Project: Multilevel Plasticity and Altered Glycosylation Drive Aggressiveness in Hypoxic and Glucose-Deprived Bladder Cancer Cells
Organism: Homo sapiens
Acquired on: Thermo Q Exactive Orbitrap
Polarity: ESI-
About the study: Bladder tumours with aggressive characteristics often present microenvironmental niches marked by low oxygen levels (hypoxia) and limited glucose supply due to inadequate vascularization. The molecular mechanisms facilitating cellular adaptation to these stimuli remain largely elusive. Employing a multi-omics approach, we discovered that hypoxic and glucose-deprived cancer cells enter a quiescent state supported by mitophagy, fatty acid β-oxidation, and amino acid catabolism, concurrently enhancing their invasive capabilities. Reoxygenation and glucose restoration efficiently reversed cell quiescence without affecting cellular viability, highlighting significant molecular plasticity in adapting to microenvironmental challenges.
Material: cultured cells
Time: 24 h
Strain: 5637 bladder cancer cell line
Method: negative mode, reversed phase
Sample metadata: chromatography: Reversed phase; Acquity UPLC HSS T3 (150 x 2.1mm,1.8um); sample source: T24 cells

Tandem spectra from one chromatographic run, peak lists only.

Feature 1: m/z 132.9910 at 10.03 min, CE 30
124.055: 2
115.920: 13
115.003: 3
112.985: 33
106.040: 2
106.003: 2
92.044: 1
71.013: 1
68.995: 100
67.001: 1
50.056: 1

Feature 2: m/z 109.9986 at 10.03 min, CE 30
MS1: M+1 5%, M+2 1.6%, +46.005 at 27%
109.999: 100
100.306: 7
92.629: 7
61.172: 5

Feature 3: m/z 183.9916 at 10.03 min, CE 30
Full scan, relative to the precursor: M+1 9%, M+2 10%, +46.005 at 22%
165.046: 11
127.149: 6
113.988: 100
112.985: 96
90.009: 22
69.998: 34
68.995: 91

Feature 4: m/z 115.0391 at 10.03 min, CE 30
99.925: 100
97.930: 16
71.049: 32
71.013: 47
68.995: 16
67.921: 5

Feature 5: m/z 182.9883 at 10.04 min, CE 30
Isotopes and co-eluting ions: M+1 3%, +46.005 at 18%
112.985: 100
68.995: 65

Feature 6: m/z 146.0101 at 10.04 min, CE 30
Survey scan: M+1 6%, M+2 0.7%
146.011: 4
61.987: 100
57.974: 1

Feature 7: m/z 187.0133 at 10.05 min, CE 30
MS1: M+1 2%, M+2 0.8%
165.085: 61
165.044: 82
165.032: 62
156.003: 53
144.007: 79
125.096: 100
101.877: 45
76.999: 41

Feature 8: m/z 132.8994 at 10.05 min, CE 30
132.899: 54
115.920: 16
112.985: 38
106.004: 2
97.931: 2
90.008: 2
85.108: 2
68.995: 100

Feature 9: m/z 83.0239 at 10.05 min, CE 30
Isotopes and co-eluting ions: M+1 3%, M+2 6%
83.024: 100
80.761: 3
59.625: 2
53.178: 2

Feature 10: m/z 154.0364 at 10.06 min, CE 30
127.025: 100
103.994: 10
87.999: 55
85.003: 76

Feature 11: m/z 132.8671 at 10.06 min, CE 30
132.867: 100
115.920: 15
112.985: 32
108.053: 1
91.090: 1
71.013: 2
68.995: 88
65.997: 1

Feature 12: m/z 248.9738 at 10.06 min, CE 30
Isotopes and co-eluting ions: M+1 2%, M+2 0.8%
248.975: 100
178.967: 16
165.023: 23
106.327: 15
104.258: 14
102.740: 16
98.469: 14
90.740: 14
90.493: 13
87.215: 14
78.276: 11
75.190: 12
74.313: 11

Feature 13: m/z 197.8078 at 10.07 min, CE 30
197.808: 66
165.019: 11
162.838: 100
160.842: 42
138.117: 9
127.103: 9
102.978: 8
68.994: 13
61.987: 45

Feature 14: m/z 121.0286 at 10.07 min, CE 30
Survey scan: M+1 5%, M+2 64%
121.028: 100
94.959: 7
94.030: 7
93.034: 10
61.987: 31

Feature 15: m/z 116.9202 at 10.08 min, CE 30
100.925: 7
99.925: 100
90.009: 9
66.009: 21

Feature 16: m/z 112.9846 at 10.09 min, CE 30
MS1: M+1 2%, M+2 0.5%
112.985: 3
68.995: 100

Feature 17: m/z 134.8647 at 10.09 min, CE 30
134.865: 100
99.925: 33

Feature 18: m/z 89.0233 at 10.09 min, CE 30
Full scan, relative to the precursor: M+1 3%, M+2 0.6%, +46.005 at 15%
89.023: 100
75.115: 3
53.203: 3
50.930: 3
50.840: 3

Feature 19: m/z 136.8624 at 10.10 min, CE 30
136.862: 100
109.051: 6
104.136: 6
99.925: 34
93.033: 9
66.008: 13
65.013: 9

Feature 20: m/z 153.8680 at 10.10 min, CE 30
153.868: 59
127.025: 100
87.999: 45
85.003: 58
68.995: 7

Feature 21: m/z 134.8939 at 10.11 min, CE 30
134.894: 100
99.925: 4

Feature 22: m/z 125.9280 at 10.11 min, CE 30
125.928: 100
114.075: 3
102.977: 3

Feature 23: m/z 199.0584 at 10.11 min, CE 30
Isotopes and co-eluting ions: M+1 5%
165.044: 4
165.018: 4
162.839: 4
91.873: 3
61.987: 100

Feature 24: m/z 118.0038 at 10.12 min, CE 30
118.005: 16
101.924: 3
100.925: 8
77.104: 2
66.009: 100

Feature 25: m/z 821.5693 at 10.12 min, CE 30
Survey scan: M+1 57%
788.148: 4
660.227: 6
432.049: 4
282.258: 3
281.250: 5
192.027: 5
172.952: 4
165.045: 7
61.987: 100
59.921: 3

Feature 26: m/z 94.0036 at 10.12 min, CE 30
94.003: 100
79.506: 90
77.358: 64
66.009: 63
54.443: 57
53.224: 55

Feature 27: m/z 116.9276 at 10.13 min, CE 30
116.928: 100
100.925: 3
99.925: 24
90.009: 2
73.028: 1
66.009: 7

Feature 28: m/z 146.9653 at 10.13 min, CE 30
104.025: 2
61.987: 100

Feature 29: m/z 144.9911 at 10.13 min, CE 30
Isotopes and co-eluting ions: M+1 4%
118.015: 7
116.921: 7
115.920: 100
112.026: 6
101.060: 5
99.081: 8
83.049: 6
80.995: 64
80.964: 6
66.008: 5
62.988: 5

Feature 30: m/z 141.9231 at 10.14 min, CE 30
141.923: 5
120.900: 2
109.933: 10
100.925: 8
99.925: 100
95.927: 1

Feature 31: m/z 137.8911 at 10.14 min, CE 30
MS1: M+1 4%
137.891: 100
108.021: 17
107.127: 4
96.959: 16
77.964: 4

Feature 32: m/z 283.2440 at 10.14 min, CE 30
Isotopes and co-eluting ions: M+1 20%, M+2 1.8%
271.241: 59
165.035: 100
56.933: 40

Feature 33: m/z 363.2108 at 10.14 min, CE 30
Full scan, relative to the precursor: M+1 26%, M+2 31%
341.346: 66
295.899: 64
165.039: 100
139.967: 59

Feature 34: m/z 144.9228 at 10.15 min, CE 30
127.066: 4
115.920: 100
113.009: 4
99.081: 7
94.003: 5
80.995: 74
62.988: 7

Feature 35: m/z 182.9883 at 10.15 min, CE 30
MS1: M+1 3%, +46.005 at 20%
112.985: 100
68.995: 62

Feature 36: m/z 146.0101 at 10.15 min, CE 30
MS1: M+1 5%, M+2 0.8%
146.010: 5
61.987: 100
57.974: 1

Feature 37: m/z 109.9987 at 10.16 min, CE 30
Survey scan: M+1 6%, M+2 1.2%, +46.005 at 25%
109.999: 100
97.931: 4
62.271: 4

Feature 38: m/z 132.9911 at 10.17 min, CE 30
115.920: 20
112.985: 28
71.012: 2
70.897: 1
68.995: 100

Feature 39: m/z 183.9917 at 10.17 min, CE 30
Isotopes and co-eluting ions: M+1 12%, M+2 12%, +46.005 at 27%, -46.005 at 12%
165.083: 6
165.034: 10
157.026: 5
116.927: 4
114.989: 5
113.988: 74
112.985: 88
90.008: 22
78.941: 4
78.091: 4
69.998: 23
68.995: 100
57.922: 4

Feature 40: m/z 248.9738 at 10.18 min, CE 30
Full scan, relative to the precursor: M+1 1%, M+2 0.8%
248.974: 100
165.034: 16
164.983: 11
142.088: 12

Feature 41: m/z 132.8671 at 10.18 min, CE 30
132.867: 87
115.920: 19
115.003: 2
112.985: 30
106.004: 2
81.916: 1
68.995: 100

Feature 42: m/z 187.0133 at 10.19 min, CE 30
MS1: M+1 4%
165.062: 73
144.008: 70
129.953: 85
125.096: 100
90.009: 82

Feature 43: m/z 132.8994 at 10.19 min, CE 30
132.899: 63
115.920: 26
112.985: 36
106.040: 3
68.995: 100

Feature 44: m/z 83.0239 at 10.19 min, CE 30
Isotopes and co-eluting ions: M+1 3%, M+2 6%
83.024: 100
67.556: 2
66.958: 11

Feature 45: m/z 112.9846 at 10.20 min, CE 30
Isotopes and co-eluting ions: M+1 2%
112.985: 3
68.995: 100

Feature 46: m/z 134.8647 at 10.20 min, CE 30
134.865: 100
99.925: 30

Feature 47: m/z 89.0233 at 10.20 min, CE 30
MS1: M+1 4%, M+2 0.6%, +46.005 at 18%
89.023: 100
85.741: 4
84.954: 3
67.276: 4
56.451: 3
53.224: 4
52.191: 3

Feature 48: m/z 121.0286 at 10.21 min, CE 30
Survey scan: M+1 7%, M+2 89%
121.029: 100
116.967: 6
93.034: 10
85.997: 7
65.997: 7
61.987: 15

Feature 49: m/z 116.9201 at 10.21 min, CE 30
100.925: 8
99.925: 100
90.009: 7
66.009: 17
59.012: 2

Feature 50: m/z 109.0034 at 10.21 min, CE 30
107.396: 23
87.446: 21
81.992: 100
78.956: 21
76.159: 20
63.406: 19

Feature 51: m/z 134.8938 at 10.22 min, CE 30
134.894: 100
111.014: 1
99.925: 3

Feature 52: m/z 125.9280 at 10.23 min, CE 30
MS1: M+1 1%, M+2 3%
125.928: 100
92.629: 3
87.624: 2
70.114: 3
60.139: 2
53.240: 2

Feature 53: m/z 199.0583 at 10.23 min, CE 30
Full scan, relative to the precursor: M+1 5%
183.975: 2
165.035: 3
162.839: 4
112.001: 2
61.987: 100
57.974: 2

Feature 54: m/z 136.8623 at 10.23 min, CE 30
136.863: 100
108.021: 6
99.925: 28
93.033: 12
66.008: 10

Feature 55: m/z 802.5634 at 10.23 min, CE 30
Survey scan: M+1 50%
660.169: 36
474.382: 33
432.028: 31
384.876: 30
281.250: 41
270.955: 25
253.218: 100
165.031: 34

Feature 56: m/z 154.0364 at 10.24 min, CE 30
127.025: 100
115.868: 8
103.995: 13
87.999: 58
85.003: 73
66.009: 8

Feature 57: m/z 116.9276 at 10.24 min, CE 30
116.928: 100
100.925: 2
99.925: 26
90.009: 3
73.028: 1
66.009: 8
59.013: 1

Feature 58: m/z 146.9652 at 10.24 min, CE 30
104.024: 1
61.987: 100
57.974: 2

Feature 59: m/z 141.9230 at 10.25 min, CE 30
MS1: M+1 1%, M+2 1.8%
141.923: 5
109.933: 9
100.925: 6
99.925: 100

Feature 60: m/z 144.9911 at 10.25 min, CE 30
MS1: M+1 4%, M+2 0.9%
118.015: 22
115.920: 100
102.030: 5
101.060: 7
99.081: 6
85.936: 5
80.995: 97
65.997: 6
62.987: 7

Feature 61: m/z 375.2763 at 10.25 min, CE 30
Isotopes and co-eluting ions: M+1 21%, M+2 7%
323.161: 74
244.798: 68
219.982: 72
208.142: 77
179.972: 73
165.037: 100
130.065: 64

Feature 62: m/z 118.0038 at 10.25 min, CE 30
118.004: 18
102.871: 1
101.923: 3
100.925: 12
78.074: 1
66.009: 100

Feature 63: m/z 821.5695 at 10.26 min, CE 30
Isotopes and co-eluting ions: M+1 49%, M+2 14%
660.159: 5
143.993: 3
125.914: 3
61.987: 100

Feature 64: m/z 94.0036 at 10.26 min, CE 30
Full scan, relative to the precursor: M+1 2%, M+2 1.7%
79.956: 100
66.008: 80
65.362: 63
55.082: 65

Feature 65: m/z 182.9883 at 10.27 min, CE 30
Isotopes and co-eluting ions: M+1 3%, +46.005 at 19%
112.985: 100
68.995: 62

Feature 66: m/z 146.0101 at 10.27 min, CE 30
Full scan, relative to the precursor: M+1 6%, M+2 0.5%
146.010: 7
116.920: 1
94.004: 1
61.987: 100
57.974: 1

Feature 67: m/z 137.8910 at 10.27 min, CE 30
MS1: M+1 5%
137.891: 100
110.035: 4
108.021: 8
96.959: 27
85.879: 3

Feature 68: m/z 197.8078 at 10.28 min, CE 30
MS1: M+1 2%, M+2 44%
165.035: 17
164.815: 13
162.839: 100
160.842: 16
111.943: 11
85.086: 11
68.994: 24
61.987: 96

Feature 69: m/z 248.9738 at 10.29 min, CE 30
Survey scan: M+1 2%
248.975: 100
165.035: 18
135.798: 12
110.403: 11
110.395: 9
101.450: 9
97.600: 9
73.514: 9
72.975: 10

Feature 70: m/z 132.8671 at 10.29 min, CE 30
132.867: 100
115.920: 22
115.003: 2
112.985: 27
106.096: 2
106.040: 2
106.004: 2
97.930: 2
90.008: 1
71.013: 2
68.995: 92
61.957: 1

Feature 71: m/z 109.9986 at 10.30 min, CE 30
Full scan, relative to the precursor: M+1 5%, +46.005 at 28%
109.999: 100
92.918: 5
65.997: 4
50.940: 4

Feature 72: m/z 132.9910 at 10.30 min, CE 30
116.920: 2
115.920: 21
112.985: 34
107.025: 2
106.040: 2
68.995: 100

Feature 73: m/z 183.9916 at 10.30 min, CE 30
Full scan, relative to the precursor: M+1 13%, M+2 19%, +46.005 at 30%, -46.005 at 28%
165.034: 8
165.005: 5
114.989: 7
113.988: 73
112.985: 100
90.009: 30
69.998: 21
68.995: 81

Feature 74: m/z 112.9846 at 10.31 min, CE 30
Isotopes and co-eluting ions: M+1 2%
112.985: 3
68.995: 100

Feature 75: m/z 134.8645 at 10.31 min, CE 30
134.865: 100
99.925: 43

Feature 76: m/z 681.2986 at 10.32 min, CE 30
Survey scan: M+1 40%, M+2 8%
642.476: 60
456.697: 61
441.109: 57
430.080: 66
381.962: 57
341.347: 97
200.188: 54
165.034: 100
78.958: 83

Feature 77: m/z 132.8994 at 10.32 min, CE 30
132.899: 72
115.920: 26
112.985: 37
106.040: 3
97.930: 2
90.009: 2
71.012: 1
68.994: 100
61.905: 2
55.951: 1
54.010: 1

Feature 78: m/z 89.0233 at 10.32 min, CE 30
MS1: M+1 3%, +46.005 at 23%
89.023: 100
85.819: 4
72.615: 4
66.070: 4
65.683: 5
56.119: 4
55.555: 4
51.328: 4

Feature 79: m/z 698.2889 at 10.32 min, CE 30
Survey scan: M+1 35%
660.115: 9
519.667: 5
398.488: 5
346.884: 5
263.783: 5
165.030: 6
151.912: 4
119.848: 5
74.065: 3
61.987: 100

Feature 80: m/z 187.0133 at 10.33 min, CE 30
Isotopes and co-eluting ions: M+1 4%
165.026: 100
108.920: 53
96.034: 48
64.993: 43

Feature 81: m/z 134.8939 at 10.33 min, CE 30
134.894: 100
99.925: 3

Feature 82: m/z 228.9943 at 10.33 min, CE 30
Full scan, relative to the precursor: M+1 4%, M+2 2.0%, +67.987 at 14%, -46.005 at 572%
182.987: 11
165.028: 12
163.798: 7
112.985: 100
68.994: 16
57.939: 6

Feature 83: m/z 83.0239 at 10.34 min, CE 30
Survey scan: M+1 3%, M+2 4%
83.024: 100
67.419: 2
66.958: 11
65.830: 2
57.321: 2

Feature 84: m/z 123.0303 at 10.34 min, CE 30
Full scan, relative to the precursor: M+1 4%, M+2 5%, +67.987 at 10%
119.749: 13
116.663: 11
112.658: 12
96.019: 100
87.154: 11
80.261: 11
75.743: 14
70.855: 11
57.155: 9
55.871: 11

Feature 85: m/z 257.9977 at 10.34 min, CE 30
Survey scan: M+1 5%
237.992: 94
165.030: 100
81.948: 22
57.962: 19

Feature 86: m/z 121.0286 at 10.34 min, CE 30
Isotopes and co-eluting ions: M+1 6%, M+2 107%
121.029: 100
75.774: 8
61.987: 12
55.689: 10
50.903: 7

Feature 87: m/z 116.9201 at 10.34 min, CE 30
100.925: 8
99.925: 100
90.009: 8
73.028: 2
66.009: 20

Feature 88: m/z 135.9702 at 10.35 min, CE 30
135.970: 100
109.051: 16
99.925: 42
93.033: 10
93.020: 15
80.964: 14
73.900: 8
66.008: 36
65.997: 7
65.013: 41
52.077: 7

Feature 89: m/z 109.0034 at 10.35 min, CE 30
92.746: 37
81.993: 100
77.770: 38
75.536: 38

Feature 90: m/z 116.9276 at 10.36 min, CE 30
116.928: 100
100.925: 2
99.925: 27
90.009: 3
66.009: 9

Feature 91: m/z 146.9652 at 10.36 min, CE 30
104.025: 2
61.987: 100
57.974: 1
